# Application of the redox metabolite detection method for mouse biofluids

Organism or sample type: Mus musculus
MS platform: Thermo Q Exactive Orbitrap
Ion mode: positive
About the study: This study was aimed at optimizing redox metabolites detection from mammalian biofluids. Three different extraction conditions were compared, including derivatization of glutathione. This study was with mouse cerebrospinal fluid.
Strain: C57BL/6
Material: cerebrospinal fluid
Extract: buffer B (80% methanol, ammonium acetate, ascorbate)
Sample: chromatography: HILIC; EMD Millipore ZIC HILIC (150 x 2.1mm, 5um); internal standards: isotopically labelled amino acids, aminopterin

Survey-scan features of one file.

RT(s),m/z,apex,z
298,229.086,2.3e4,-
298,654.565,2.1e4,-
298,156.102,2.1e4,-
301,246.060,3.2e4,-
301,252.071,2.7e4,-
301,288.253,2.5e4,-
301,277.179,2.2e4,-
301,329.159,1.9e4,-
303,139.075,2.4e4,-
303,766.689,2.2e4,-
303,589.449,1.8e4,-
304,280.162,2.9e4,-
304,361.222,2.4e4,-
304,343.113,2.4e4,-
304,120.044,2.1e4,-
304,880.825,2.0e4,-
304,317.149,1.9e4,-
306,223.063,2.2e4,-
306,180.159,2.1e4,-
306,282.118,1.9e4,-
306,213.185,1.6e4,-
307,189.073,4.7e4,-
307,184.024,4.3e4,-
307,220.177,2.9e4,-
307,862.782,2.6e4,-
307,278.247,2.2e4,-
307,267.980,1.9e4,-
307,792.705,1.9e4,-
309,221.998,2.7e4,-
309,166.107,1.8e4,-
310,820.736,2.5e4,-
310,196.126,2.2e4,-
310,170.117,2.2e4,-
310,128.071,1.5e4,-
312,166.134,2.2e4,-
312,372.318,2.1e4,-
312,268.190,1.9e4,-
313,251.046,3.5e4,-
313,284.294,2.2e4,-
313,336.105,2.1e4,-
313,236.113,2.1e4,-
313,629.553,2.0e4,-
313,137.096,1.8e4,-
315,138.043,3.4e4,-
315,200.201,1.8e4,-
316,112.050,5.5e4,-
316,658.509,4.5e4,-
316,621.439,4.1e4,-
316,214.253,4.0e4,-
316,270.315,3.7e4,-
316,334.338,3.6e4,-
316,535.264,3.4e4,-
316,346.310,3.4e4,-
316,172.097,3.0e4,-
316,527.434,3.0e4,-
316,229.199,2.8e4,-
316,278.268,2.8e4,-
316,377.325,2.8e4,-
316,273.253,2.8e4,-
316,225.196,2.6e4,-
316,360.977,2.6e4,-
316,356.221,2.5e4,-
316,304.205,2.5e4,-
316,217.107,2.4e4,-
316,168.138,2.2e4,-
316,540.446,2.2e4,-
316,141.066,2.0e4,-
316,293.195,2.0e4,-
316,796.539,1.9e4,-
318,139.018,5.2e4,-
318,165.113,2.1e4,-
318,221.117,1.5e4,-
318,340.267,1.3e4,-
319,175.002,1.9e4,-
321,834.751,2.1e4,-
321,164.136,1.8e4,-
322,247.092,5.0e4,-
322,279.180,2.2e4,-
322,156.102,2.1e4,-
322,88.022,1.4e4,-
324,308.097,5.2e4,-
324,193.159,3.2e4,-
324,300.201,3.1e4,-
324,616.477,2.7e4,-
324,125.107,2.4e4,-
324,167.154,2.4e4,-
324,155.081,2.2e4,-
324,191.128,2.2e4,-
324,72.081,2.1e4,-
324,388.342,2.0e4,-
324,181.040,1.9e4,-
327,249.206,2.4e4,-
327,138.055,1.9e4,-
327,439.382,1.9e4,-
327,270.279,1.8e4,-
328,330.079,5.1e4,-
328,293.174,2.2e4,-
330,165.062,2.5e4,-
330,316.188,2.1e4,-
331,138.091,2.5e4,-
331,425.214,2.3e4,-
331,140.013,1.6e4,-
331,168.077,1.6e4,-
333,304.899,3.0e4,-
333,111.117,2.4e4,-
333,294.263,2.2e4,-
333,126.055,1.8e4,-
333,128.071,1.8e4,-
333,169.086,1.7e4,-
334,493.349,5.6e4,-
334,382.876,2.4e4,-
334,223.063,2.0e4,-
336,138.116,5.0e4,-
336,686.200,2.7e4,-
336,760.219,2.3e4,-
336,183.083,2.3e4,-
336,445.334,2.1e4,-
336,879.817,2.0e4,-
336,522.384,1.9e4,-
336,234.149,1.8e4,-
336,227.200,1.6e4,-
337,308.279,5.1e4,-
337,170.165,4.5e4,-
337,244.932,4.2e4,-
337,86.096,3.6e4,-
337,461.272,3.2e4,-
337,322.258,3.2e4,-
337,471.104,3.1e4,-
337,172.141,3.0e4,-
337,444.308,2.9e4,-
337,410.186,2.8e4,-
337,305.171,2.6e4,-
337,185.154,2.6e4,-
337,125.107,2.5e4,-
337,223.075,2.5e4,-
337,228.207,2.4e4,-
337,132.095,2.4e4,-
337,166.134,2.3e4,-
337,557.245,2.2e4,-
337,177.088,2.2e4,-
337,537.355,2.2e4,-
337,425.287,2.0e4,-
337,549.412,2.0e4,-
337,709.490,1.9e4,-
337,116.016,1.6e4,-
339,322.909,4.2e4,-
339,413.266,2.7e4,-
339,240.096,2.2e4,-
339,400.887,2.1e4,-
339,187.133,1.4e4,-
340,234.917,4.7e4,-
340,202.921,1.9e4,-
340,712.643,1.6e4,-
340,272.258,1.4e4,-
342,165.051,2.2e4,-
342,181.028,1.9e4,-
342,194.154,1.9e4,-
342,363.310,1.6e4,-
343,170.117,1.9e4,-
345,139.018,5.2e4,-
345,219.097,3.3e4,-
345,168.946,3.0e4,-
345,411.179,2.6e4,-
345,329.159,2.1e4,-
345,127.087,2.1e4,-
346,76.076,2.7e4,-
346,140.959,2.2e4,-
346,808.736,2.1e4,-
346,186.076,2.0e4,-
346,422.383,1.9e4,-
348,932.858,2.5e4,-
348,906.842,2.4e4,-
348,138.055,2.3e4,-
349,166.086,1.7e4,-
351,483.408,2.3e4,-
351,279.180,1.7e4,-
352,123.080,3.0e4,-
352,355.284,3.0e4,-
352,274.910,2.6e4,-
352,266.914,2.4e4,-
352,413.265,2.2e4,-
352,182.165,2.1e4,-
352,126.055,1.9e4,-
352,293.195,1.7e4,-
354,337.143,2.6e4,-
354,360.977,2.6e4,-
354,154.086,2.5e4,-
354,196.126,2.5e4,-
354,864.797,2.4e4,-
354,175.112,2.3e4,-
354,141.066,2.3e4,-
354,188.129,2.3e4,-
354,436.303,2.2e4,-
354,116.071,2.2e4,-
354,657.583,2.0e4,-
354,540.446,1.9e4,-
354,117.139,1.8e4,-
354,539.163,1.8e4,-
354,417.237,1.7e4,-
354,315.056,1.5e4,-
354,352.305,1.5e4,-
355,195.038,4.6e4,-
355,98.984,4.4e4,-
355,338.341,2.3e4,-
355,142.086,2.2e4,-
355,629.553,1.8e4,-
357,314.146,3.5e4,-
358,307.043,4.8e4,-
360,658.508,2.4e4,-
360,317.149,2.1e4,-
360,230.175,2.0e4,-
360,852.796,1.9e4,-
360,223.075,1.9e4,-
361,119.090,2.7e4,-
361,129.139,2.6e4,-
361,185.056,2.5e4,-
361,200.036,2.3e4,-
361,200.201,1.8e4,-
361,416.214,1.6e4,-
361,240.096,1.6e4,-
363,169.133,4.1e4,-
363,90.091,2.8e4,-
363,361.221,2.2e4,-
363,88.022,1.6e4,-
364,354.284,2.9e4,-
364,239.128,2.7e4,-
364,760.218,2.3e4,-
364,288.253,2.0e4,-
364,220.199,1.7e4,-
364,170.117,1.7e4,-
366,104.053,2.1e4,-
366,601.522,2.1e4,-
366,91.054,2.0e4,-
366,195.138,1.9e4,-
366,388.342,1.7e4,-
367,253.079,2.9e4,-
367,235.154,2.1e4,-
367,221.138,1.9e4,-
367,193.134,1.8e4,-
369,109.063,5.4e4,-
369,250.051,3.5e4,-
369,214.992,3.2e4,-
369,654.565,2.5e4,-
369,79.021,2.3e4,-
369,126.066,2.0e4,-
369,439.381,2.0e4,-
369,155.054,1.8e4,-
369,213.087,1.7e4,-
370,211.069,4.8e4,-
370,173.153,3.6e4,-
370,172.060,3.2e4,-
370,140.044,3.1e4,-
370,129.066,2.7e4,-
370,277.179,2.3e4,-
370,906.842,1.8e4,-
372,557.246,2.1e4,-
372,832.238,1.8e4,-
372,177.112,1.8e4,-
372,262.165,1.6e4,-
373,251.070,2.3e4,-
373,155.047,2.0e4,-
373,794.720,1.9e4,-
373,194.964,1.7e4,-
373,128.071,1.6e4,-
375,231.995,4.1e4,-
375,580.322,3.8e4,-
375,211.021,3.4e4,-
375,212.164,2.3e4,-
375,213.185,1.8e4,-
375,417.238,1.6e4,-
375,125.037,1.5e4,-
377,129.018,4.7e4,-
377,380.983,3.9e4,-
377,204.050,2.9e4,-
377,319.284,2.7e4,-
377,247.226,2.6e4,-
377,333.092,2.4e4,-
377,116.071,2.2e4,-
377,175.112,2.1e4,-
377,154.123,1.7e4,-
378,270.959,2.1e4,-
380,203.143,2.4e4,-
380,288.960,1.2e4,-
381,539.163,2.3e4,-
381,166.134,1.7e4,-
383,109.101,2.8e4,-
383,334.337,2.4e4,-
383,115.075,2.4e4,-
383,234.956,2.2e4,-
383,329.159,2.1e4,-
383,317.149,2.0e4,-
383,194.154,1.8e4,-
383,388.341,1.8e4,-
383,378.357,1.7e4,-
384,101.060,2.9e4,-
384,477.397,2.6e4,-
384,294.263,2.6e4,-
384,142.086,2.6e4,-
384,242.284,2.4e4,-
384,712.643,2.3e4,-
384,240.096,2.2e4,-
384,227.200,2.2e4,-
384,141.139,2.0e4,-
384,527.434,1.9e4,-
384,140.107,1.9e4,-
384,932.859,1.7e4,-
384,186.076,1.6e4,-
384,157.086,1.6e4,-
386,226.097,3.0e4,-
386,122.060,2.9e4,-
386,181.122,2.4e4,-
386,143.081,2.3e4,-
386,238.180,2.2e4,-
386,626.534,1.6e4,-
386,657.584,1.6e4,-
387,173.118,2.5e4,-
387,222.097,2.2e4,-
387,796.539,1.6e4,-
389,138.055,5.5e4,-
389,170.117,2.1e4,-
389,279.180,2.1e4,-
389,124.041,1.7e4,-
390,372.319,2.3e4,-
392,658.508,3.3e4,-
392,600.467,3.1e4,-
392,848.766,2.9e4,-
392,123.080,2.8e4,-
392,158.190,2.7e4,-
392,306.300,2.6e4,-
392,752.513,2.5e4,-
392,358.201,2.5e4,-
392,439.382,2.4e4,-
392,490.400,2.1e4,-
392,239.128,1.9e4,-
392,300.201,1.8e4,-
392,444.308,1.8e4,-
392,478.388,1.3e4,-
393,141.066,4.0e4,-
393,183.138,2.6e4,-
393,686.199,2.4e4,-
393,159.065,2.1e4,-
395,159.076,4.3e4,-
395,140.959,3.4e4,-
395,332.999,2.9e4,-
395,413.266,2.5e4,-
395,278.903,2.1e4,-
395,411.178,1.6e4,-
396,98.984,4.7e4,-
396,116.016,1.8e4,-
396,220.133,1.7e4,-
396,361.221,1.5e4,-
398,225.196,2.8e4,-
398,336.105,2.4e4,-
398,900.799,2.0e4,-
398,187.133,1.9e4,-
398,194.048,1.8e4,-
398,174.998,1.8e4,-
399,278.247,2.4e4,-
399,214.191,2.1e4,-
399,208.081,2.0e4,-
401,220.199,1.7e4,-
402,157.061,2.4e4,-
402,91.054,2.3e4,-
402,87.044,2.1e4,-
402,213.185,2.1e4,-
402,222.112,2.0e4,-
402,277.237,1.7e4,-
402,191.128,1.7e4,-
402,509.324,1.6e4,-
402,126.091,1.6e4,-
402,120.089,1.6e4,-
404,168.946,4.3e4,-
404,493.407,3.2e4,-
404,344.891,2.7e4,-
404,229.199,2.6e4,-
404,550.217,2.0e4,-
404,425.363,1.9e4,-
404,182.009,1.8e4,-
404,136.076,1.7e4,-
405,244.932,4.5e4,-
405,224.113,3.7e4,-
405,367.143,2.5e4,-
405,168.138,2.3e4,-
405,246.095,1.9e4,-
405,319.078,1.9e4,-
405,121.101,1.9e4,-
405,127.087,1.9e4,-
405,445.335,1.7e4,-
407,203.143,1.9e4,-
407,483.408,1.3e4,-
408,282.119,5.1e4,-
408,217.107,2.7e4,-
408,333.299,2.0e4,-
410,142.086,2.6e4,-
410,382.876,2.4e4,-
410,180.159,2.2e4,-
410,355.116,2.1e4,-
410,174.039,2.0e4,-
410,116.016,1.9e4,-
410,422.869,1.9e4,-
